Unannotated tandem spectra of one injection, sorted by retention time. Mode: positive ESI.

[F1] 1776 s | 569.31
551.270 100
552.154 48
525.328 34
524.391 32
523.072 26
532.348 21
509.909 20
539.336 19
457.144 18
508.390 17
313.269 16
540.418 15
441.304 15
526.358 14
550.447 13
295.317 13
487.294 13
440.221 12

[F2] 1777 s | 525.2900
507.235 100
482.392 25
497.337 24
481.121 23
508.215 20
480.252 16
506.447 14
466.501 13
452.377 12
401.229 11
464.343 10
496.386 10
493.301 10
373.140 10
457.142 9
498.112 9
399.327 8
467.330 8

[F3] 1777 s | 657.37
639.357 100
621.617 34
611.205 30
585.336 30
410.193 29
254.217 26
640.310 26
598.324 25
627.313 25
319.192 22
502.806 22
638.456 21
595.459 21
513.476 20
346.110 20
469.300 19
628.489 19
510.484 18

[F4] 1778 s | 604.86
586.309 100
587.498 39
559.269 32
586.969 27
561.175 26
545.269 23
577.289 21
448.066 21
546.180 19
560.234 19
411.186 18
568.483 17
432.949 17
546.954 16
404.031 14
575.070 14
558.334 14
348.214 14

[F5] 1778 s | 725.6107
431.167 100
450.153 42
431.861 38
709.232 28
473.210 22
312.225 20
418.337 20
684.557 18
573.317 16
554.159 16
636.484 16
655.319 14
489.393 14
668.471 13
303.049 13
442.060 13
424.963 12
708.147 12

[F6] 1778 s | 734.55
716.317 100
688.071 69
690.346 64
717.422 50
704.305 26
543.089 24
448.417 22
678.007 19
399.245 18
380.160 18
666.447 17
526.469 16
698.411 15
572.177 15
610.718 13
680.590 13
304.186 13
579.802 13

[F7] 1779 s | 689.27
671.418 100
670.520 90
645.362 48
595.028 39
625.074 39
505.340 38
653.513 36
519.528 35
438.163 34
381.261 34
255.277 31
646.164 30
642.240 29
646.669 28
660.285 26
515.375 25
337.133 25
576.605 24

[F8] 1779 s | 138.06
96.915 100
109.991 60
95.996 57
120.971 53
119.969 22
95.007 12
103.073 12
111.072 10
93.065 7
56.012 5
59.029 3
82.045 3

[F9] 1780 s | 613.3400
613.345 100
595.437 17
596.117 5
569.294 4
331.173 4
567.149 4
518.212 3
594.363 3
361.123 3
585.268 3
571.054 3
543.374 3
446.356 3
604.904 3
427.029 2
533.197 2
445.057 2
545.090 2

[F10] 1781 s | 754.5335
695.315 100
571.410 22
736.393 15
710.390 4
549.247 4
457.222 3
514.200 3
476.263 2
685.846 2
523.555 2
694.479 2
727.084 2
459.048 2
414.082 2
379.693 2

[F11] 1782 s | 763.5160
745.128 100
627.723 46
668.735 45
605.125 44
706.297 41
421.062 41
339.281 38
406.862 36
517.473 35
329.154 34
413.307 34
708.816 33
391.285 32
358.238 32
717.651 29
659.385 28
434.001 27
445.314 27

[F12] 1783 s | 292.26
219.079 100
274.077 30
275.191 16
248.061 6
249.191 6
264.049 5
233.052 5
246.047 5
218.163 5
250.994 5
232.082 4
250.014 4
234.069 3
247.022 3
262.095 2
265.207 2

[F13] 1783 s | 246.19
228.102 100
218.017 28
229.079 27
204.122 26
215.039 20
215.982 20
190.039 20
188.100 17
200.060 13
186.216 12
202.056 12
231.066 12
187.077 10
189.170 9
174.152 9
230.008 8
217.098 8
175.111 8

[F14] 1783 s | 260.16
242.104 100
232.039 32
215.040 31
243.090 30
200.176 28
241.168 28
217.960 26
216.027 24
217.114 22
231.079 20
214.150 17
200.995 16
202.038 15
230.091 15
229.067 15
244.045 14
188.008 13
245.155 13

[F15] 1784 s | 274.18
256.076 100
256.996 34
228.153 34
230.150 34
215.027 32
231.052 30
232.095 29
246.114 25
214.159 24
216.189 21
229.145 19
233.014 17
202.126 15
200.069 13
206.189 12
244.012 12
174.179 11
218.074 10

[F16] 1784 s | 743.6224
725.507 100
725.001 53
726.333 47
699.266 33
716.260 27
327.146 20
700.309 19
647.681 19
697.073 18
459.275 17
706.631 17
677.183 16
685.551 16
698.272 15
525.469 14
568.140 12
569.713 11
489.097 11

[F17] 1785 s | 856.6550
838.398 100
652.609 57
815.902 54
379.126 41
535.231 40
753.974 38
811.902 34
764.903 32
754.716 31
756.488 29
466.326 29
415.753 29
713.807 29
528.438 27
408.269 27
493.069 26
540.066 25
759.415 24

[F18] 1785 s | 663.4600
607.216 100
551.199 44
495.251 6
645.209 5
645.730 4
646.391 4
581.198 3
619.048 3
617.830 3
550.558 3
619.573 2
503.572 2
321.374 2
643.603 2

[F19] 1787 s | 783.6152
765.444 100
738.668 49
371.986 49
593.686 47
747.442 42
700.920 42
459.302 38
576.640 37
362.064 37
391.389 36
767.855 28
462.249 28
624.461 28
225.141 27
755.272 25
701.604 25
451.389 25
463.160 25

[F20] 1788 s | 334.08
316.222 100
315.133 58
306.108 25
289.176 23
288.227 23
305.091 20
290.122 20
317.096 15
272.118 11
271.192 10
275.205 9
286.973 9
234.114 7
277.140 7
301.194 7
276.229 7
221.037 7
292.224 6

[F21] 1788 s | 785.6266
683.393 100
767.274 97
700.829 41
743.576 40
727.598 38
749.425 37
738.771 34
371.184 29
639.596 22
767.890 21
768.957 21
721.681 21
612.922 20
389.235 19
488.950 18
690.176 18
312.363 17
739.406 17

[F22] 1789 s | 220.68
203.069 100
202.122 71
204.094 57
178.103 36
177.056 31
179.088 28
192.015 22
205.094 19
193.122 18
161.037 17
162.037 14
190.196 13
163.044 12
175.011 12
150.089 11
176.208 11
165.121 10
191.159 9

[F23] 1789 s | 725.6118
431.172 100
707.306 33
449.128 22
697.528 21
708.329 20
430.665 16
680.997 12
689.695 11
580.567 11
681.553 10
665.266 10
445.265 8
460.930 8
386.279 7
397.222 7
679.352 7
613.302 6
684.182 6

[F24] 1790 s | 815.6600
757.397 100
773.340 32
797.495 30
628.164 19
505.288 17
431.206 14
769.239 13
753.502 13
771.203 11
557.164 9
774.745 9
755.819 8
481.233 8
798.544 8
503.255 8
747.051 8
729.891 8
400.061 7

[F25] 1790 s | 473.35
431.252 100
413.248 96
455.214 54
456.339 25
429.255 20
430.261 15
427.230 12
414.347 10
402.280 9
359.296 8
357.162 8
428.133 7
444.936 6
310.811 6
444.342 5
347.180 5
375.844 5
457.237 5

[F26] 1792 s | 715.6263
595.408 100
697.078 77
698.361 65
569.508 48
662.041 47
547.315 40
685.415 40
674.796 36
441.201 30
335.282 28
651.878 28
555.245 26
450.542 25
540.227 23
552.281 23
657.351 20
671.417 20
363.116 20

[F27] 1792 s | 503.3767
487.146 100
485.086 80
486.065 55
459.225 41
192.945 26
435.228 20
445.172 18
443.198 17
460.317 17
323.182 12
461.492 12
413.692 11
429.028 10
206.799 9
371.019 9
457.024 9
221.092 8
415.170 8

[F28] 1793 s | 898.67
898.669 100
880.249 14
853.357 5
613.563 4
810.521 4
512.243 4
559.391 4
592.168 3
862.091 3
854.016 3
535.398 3
870.158 3
722.617 3
852.581 3
615.470 2
636.415 2
642.732 2
445.244 2

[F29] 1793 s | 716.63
698.430 100
642.358 99
699.100 76
373.293 71
602.896 62
522.438 57
376.334 57
389.278 57
670.345 54
378.996 52
392.392 51
384.293 47
335.741 46
538.820 45
685.133 45
669.711 43
502.279 43
680.204 42

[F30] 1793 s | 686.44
668.158 100
669.006 80
658.372 66
643.280 60
667.429 55
642.369 48
597.493 48
488.107 34
525.370 31
539.780 31
500.518 27
329.144 25
569.363 24
657.227 24
558.809 23
626.126 23
559.566 23
340.211 23

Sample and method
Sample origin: Ircinia campana
Acquired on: 7T LTQ FT Ultra, Thermo Fisher Scientific
Setting: near-shore hard bottom reef
Treatment: inhalant reef water
Method: reverse phase LC, positive ESI, FT-ICR
Material: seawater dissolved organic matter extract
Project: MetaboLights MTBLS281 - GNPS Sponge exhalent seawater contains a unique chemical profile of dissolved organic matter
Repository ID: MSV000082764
